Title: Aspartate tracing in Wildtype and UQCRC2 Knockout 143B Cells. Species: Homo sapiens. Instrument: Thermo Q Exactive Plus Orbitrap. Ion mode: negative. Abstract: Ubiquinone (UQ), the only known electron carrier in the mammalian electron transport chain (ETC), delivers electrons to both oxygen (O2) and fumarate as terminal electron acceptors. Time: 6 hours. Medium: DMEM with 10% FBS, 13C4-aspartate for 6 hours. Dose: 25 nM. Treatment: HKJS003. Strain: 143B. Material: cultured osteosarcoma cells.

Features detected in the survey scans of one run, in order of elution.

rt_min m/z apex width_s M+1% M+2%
14.52 139.050 5.4e4 9 - -
14.52 97.039 4.8e4 9 - -
14.52 150.030 4.8e4 6 - -
14.52 123.019 4.6e4 6 - -
14.52 174.066 4.4e4 6 - -
14.52 108.055 4.0e4 6 - -
14.52 212.093 3.5e4 6 - -
14.52 134.071 3.4e4 6 - -
14.52 200.093 3.4e4 6 - -
14.52 205.072 3.1e4 6 - -
14.52 96.055 3.0e4 7 - -
14.52 115.002 2.7e4 45 - -
14.52 229.084 2.6e4 4 - -
14.52 138.055 2.4e4 13 - -
14.54 126.055 3.9e4 127 - -
14.54 100.924 2.8e4 9 - -
14.54 214.188 2.8e4 16 - -
14.54 170.899 2.6e4 25 - -
14.57 143.034 2.8e4 7 - -
14.57 91.930 2.6e4 7 - -
14.57 133.086 2.5e4 18 - -
14.57 214.858 2.4e4 10 - -
14.59 146.045 3.5e4 7 - -
14.59 196.928 3.4e4 20 - -
14.59 227.960 3.3e4 6 - -
14.59 160.891 3.1e4 82 - -
14.59 111.080 2.6e4 7 - -
14.62 184.097 3.4e4 32 - -
14.62 77.968 2.9e4 20 - -
14.62 153.054 2.5e4 12 - -
14.62 97.064 2.4e4 7 - -
14.64 197.154 3.0e4 12 - -
14.64 105.018 2.7e4 16 - -
14.66 99.924 1.8e5 19 - -
14.66 145.051 1.4e5 13 - -
14.66 136.050 1.1e5 4 - -
14.66 108.019 4.8e4 10 - -
14.66 146.071 3.3e4 15 - -
14.69 195.032 2.5e4 12 - -
14.71 108.019 3.7e4 13 - -
